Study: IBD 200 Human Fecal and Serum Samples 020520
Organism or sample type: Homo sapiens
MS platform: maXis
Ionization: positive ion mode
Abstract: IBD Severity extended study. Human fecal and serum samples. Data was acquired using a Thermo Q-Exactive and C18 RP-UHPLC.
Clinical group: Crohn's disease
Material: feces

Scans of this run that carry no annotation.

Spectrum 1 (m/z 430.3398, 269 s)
# m/z (Th)	Relative
128.070	1.000
161.131	0.245
156.101	0.189
100.074	0.173
129.075	0.139
81.034	0.109
273.225	0.089
106.064	0.077
340.098	0.075
290.099	0.071
302.159	0.070
255.216	0.064
256.218	0.064

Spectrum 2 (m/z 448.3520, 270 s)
# m/z (Th)	Relative
430.331	1.000
431.334	0.371
128.071	0.361
161.132	0.070
432.336	0.055
255.211	0.045
273.219	0.044
100.075	0.031
156.101	0.023
140.106	0.021
129.072	0.021
133.100	0.019
274.226	0.018
110.058	0.017
147.117	0.017
159.116	0.017
82.065	0.016
93.072	0.016

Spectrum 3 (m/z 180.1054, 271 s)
# m/z (Th)	Relative
120.080	1.000
106.064	0.355
121.087	0.250
105.047	0.097
107.073	0.097
92.049	0.079
118.064	0.064
79.054	0.063
180.104	0.049
119.072	0.040

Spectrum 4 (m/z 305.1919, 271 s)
# m/z (Th)	Relative
180.101	1.000
120.080	0.230
121.088	0.189
181.104	0.101
162.091	0.071
107.072	0.019
138.091	0.019
122.090	0.013
108.078	0.012
163.093	0.011
182.105	0.010

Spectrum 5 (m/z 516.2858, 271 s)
# m/z (Th)	Relative
396.325	1.000
397.334	0.636
343.133	0.356
180.102	0.341
166.085	0.276
124.077	0.238

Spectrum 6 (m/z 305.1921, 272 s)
# m/z (Th)	Relative
180.101	1.000
120.080	0.208
121.087	0.144
181.104	0.065
162.090	0.056
122.089	0.022
107.072	0.020
134.094	0.012
108.079	0.012
182.104	0.011

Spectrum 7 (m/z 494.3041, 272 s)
# m/z (Th)	Relative
414.334	1.000
396.325	0.704
415.344	0.230
397.330	0.104
180.104	0.086
416.339	0.058
323.135	0.049
316.255	0.042

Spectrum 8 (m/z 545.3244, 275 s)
# m/z (Th)	Relative
421.233	1.000
297.159	0.445
419.220	0.364
271.143	0.324
422.237	0.302
420.229	0.260
298.164	0.218
406.213	0.217
180.101	0.081
404.203	0.080
166.085	0.069
272.144	0.068
123.038	0.065
167.091	0.054
418.213	0.054
433.108	0.051
543.292	0.048
227.118	0.047

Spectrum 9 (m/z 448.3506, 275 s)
# m/z (Th)	Relative
430.332	1.000
431.333	0.329
128.070	0.230
365.279	0.142
432.341	0.091
255.213	0.090
166.086	0.082
310.019	0.073
366.280	0.061
100.077	0.059
156.102	0.055
96.085	0.053
121.096	0.053
110.069	0.053
389.288	0.050

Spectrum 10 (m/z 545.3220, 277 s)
# m/z (Th)	Relative
421.237	1.000
419.220	0.875
271.144	0.475
420.229	0.455
422.241	0.393
298.169	0.334
418.214	0.280
297.160	0.251
180.102	0.233
404.199	0.165
406.216	0.102
167.067	0.095
299.165	0.091
543.291	0.090
181.108	0.087
296.149	0.075
272.148	0.066
423.240	0.064

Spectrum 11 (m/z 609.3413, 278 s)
# m/z (Th)	Relative
180.102	1.000
303.171	0.758
317.148	0.273
181.105	0.199
124.077	0.126
304.174	0.125
318.153	0.093
315.132	0.072
80.946	0.070
89.058	0.067
164.071	0.063
182.081	0.062
359.174	0.059
348.165	0.045
484.216	0.044
305.174	0.043
202.137	0.043
595.278	0.043

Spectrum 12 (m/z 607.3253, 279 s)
# m/z (Th)	Relative
180.102	1.000
303.169	0.628
301.154	0.174
124.078	0.136
482.231	0.118
181.106	0.113
304.172	0.112
317.148	0.098
357.186	0.093
315.133	0.086
305.176	0.070
391.172	0.056
287.144	0.052
272.131	0.047
464.210	0.046
182.082	0.045
316.120	0.044
534.158	0.041

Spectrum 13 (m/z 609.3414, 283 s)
# m/z (Th)	Relative
180.102	1.000
303.170	0.387
304.172	0.142
181.104	0.129
484.243	0.081
124.075	0.063
358.189	0.037
287.147	0.036
317.151	0.036
305.178	0.033
182.081	0.030
120.081	0.027
301.146	0.024
164.070	0.024
318.151	0.022
347.157	0.022
354.996	0.020
357.177	0.019

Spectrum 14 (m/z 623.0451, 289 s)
# m/z (Th)	Relative
540.005	1.000
477.989	0.348
558.016	0.287
475.996	0.201
393.969	0.161
541.009	0.150
455.986	0.146
413.974	0.131
415.973	0.095
457.986	0.068
289.944	0.059
351.959	0.048
331.954	0.047
416.967	0.042
478.977	0.042

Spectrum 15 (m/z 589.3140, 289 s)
# m/z (Th)	Relative
464.217	1.000
465.223	0.973
466.231	0.718
348.209	0.239
467.236	0.189
421.232	0.170
406.207	0.119
343.163	0.115
392.199	0.113
299.135	0.093
422.240	0.077
463.210	0.075
346.188	0.073
462.201	0.072
447.214	0.059
405.206	0.058
448.221	0.057
349.207	0.048

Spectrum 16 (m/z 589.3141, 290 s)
# m/z (Th)	Relative
464.219	1.000
465.224	0.985
466.232	0.582
348.206	0.319
467.237	0.217
406.212	0.202
421.235	0.200
346.192	0.161
392.197	0.157
299.139	0.146
447.215	0.100
422.240	0.081
349.207	0.073
405.204	0.066
407.212	0.065
333.182	0.059
347.196	0.037
343.167	0.037

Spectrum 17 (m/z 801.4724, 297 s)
# m/z (Th)	Relative
303.171	1.000
511.293	0.842
499.293	0.354
304.174	0.300
512.293	0.212
374.208	0.193
387.214	0.165
209.129	0.159
180.101	0.132
148.112	0.109
291.170	0.105
676.375	0.103
388.222	0.079
500.294	0.072
305.176	0.041
513.289	0.039
677.366	0.037
165.137	0.034

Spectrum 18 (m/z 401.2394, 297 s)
# m/z (Th)	Relative
180.101	1.000
387.216	0.602
166.085	0.571
303.171	0.329
276.146	0.242
148.112	0.186
374.209	0.165
254.151	0.135
124.075	0.124
291.170	0.109
181.104	0.106
388.219	0.103
167.090	0.091
304.178	0.055
84.082	0.048
126.087	0.045
82.066	0.045
342.198	0.042

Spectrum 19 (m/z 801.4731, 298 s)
# m/z (Th)	Relative
303.170	1.000
511.291	0.895
512.294	0.295
180.102	0.290
499.291	0.252
304.173	0.206
387.215	0.195
374.207	0.186
209.128	0.168
676.370	0.140
148.111	0.084
291.169	0.078
500.293	0.071
677.372	0.058
513.296	0.055
388.215	0.050
375.211	0.038
165.138	0.026

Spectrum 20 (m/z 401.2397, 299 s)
# m/z (Th)	Relative
180.102	1.000
166.085	0.627
387.214	0.530
303.169	0.303
276.147	0.254
374.207	0.210
254.151	0.186
148.111	0.161
388.219	0.150
124.074	0.127
181.104	0.101
121.089	0.058
329.186	0.054
167.090	0.050
232.149	0.047
304.171	0.045
375.210	0.036
244.140	0.035

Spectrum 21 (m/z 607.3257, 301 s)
# m/z (Th)	Relative
166.086	1.000
148.076	0.284
273.160	0.266
291.170	0.259
180.102	0.250
167.088	0.127
303.170	0.107
357.147	0.102
292.169	0.066
301.154	0.065
149.078	0.051
482.225	0.050
287.144	0.045
483.241	0.037
480.125	0.034
123.044	0.032
288.147	0.031
361.177	0.029

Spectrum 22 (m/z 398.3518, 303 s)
# m/z (Th)	Relative
396.326	1.000
180.100	0.359
124.073	0.261
166.088	0.225
98.096	0.160
257.126	0.140
81.069	0.137
157.103	0.125
181.105	0.120
148.076	0.119
387.210	0.116
107.070	0.114
139.004	0.108
166.164	0.096
329.177	0.093
235.841	0.090
172.114	0.088

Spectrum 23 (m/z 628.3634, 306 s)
# m/z (Th)	Relative
180.102	1.000
303.170	0.651
338.186	0.338
181.106	0.249
374.206	0.214
148.113	0.154
339.190	0.142
130.064	0.108
304.176	0.108
209.128	0.103
149.119	0.081
210.134	0.066
193.081	0.061
386.208	0.061
323.145	0.052
133.083	0.052
375.208	0.051
251.097	0.049

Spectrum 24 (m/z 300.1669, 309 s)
# m/z (Th)	Relative
243.149	1.000
215.118	0.407
228.127	0.305
229.132	0.260
215.155	0.236
230.142	0.217
227.119	0.215
213.102	0.137
148.077	0.135
214.109	0.132
200.094	0.130
199.087	0.127
244.153	0.104
200.131	0.100
166.085	0.097
186.078	0.094
124.074	0.093
184.109	0.092

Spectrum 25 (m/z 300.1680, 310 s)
# m/z (Th)	Relative
243.149	1.000
215.117	0.471
228.126	0.209
229.131	0.186
230.143	0.155
199.087	0.134
227.116	0.127
244.151	0.112
138.092	0.102
148.080	0.096
231.118	0.091
200.127	0.090
198.128	0.087
199.136	0.087
214.119	0.087
231.150	0.087
180.102	0.085
213.108	0.082

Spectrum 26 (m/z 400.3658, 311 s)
# m/z (Th)	Relative
398.344	1.000
98.097	0.173
247.933	0.094
175.109	0.091
93.943	0.084

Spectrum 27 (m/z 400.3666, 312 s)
# m/z (Th)	Relative
398.340	1.000
145.102	0.383
147.115	0.217

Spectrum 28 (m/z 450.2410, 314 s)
# m/z (Th)	Relative
245.154	1.000
269.154	0.388
311.199	0.342
246.156	0.229
257.155	0.214
241.123	0.140
193.123	0.107
270.157	0.102
312.206	0.088
253.196	0.084
357.276	0.074
187.070	0.071
213.101	0.068
199.073	0.066
101.060	0.063
145.102	0.060
251.146	0.060
210.132	0.059

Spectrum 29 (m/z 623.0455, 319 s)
# m/z (Th)	Relative
540.006	1.000
477.988	0.377
558.015	0.343
475.993	0.198
455.989	0.182
393.970	0.172
541.010	0.127
415.972	0.120
413.977	0.091
331.953	0.078
351.958	0.074
353.957	0.067
289.941	0.058
329.956	0.048
559.016	0.044

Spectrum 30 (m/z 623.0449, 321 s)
# m/z (Th)	Relative
540.006	1.000
477.989	0.293
558.018	0.289
475.995	0.218
393.972	0.162
455.988	0.150
541.007	0.109
413.979	0.083
415.972	0.081
331.955	0.070
457.982	0.058
351.959	0.056
478.991	0.051
289.943	0.049
291.938	0.040
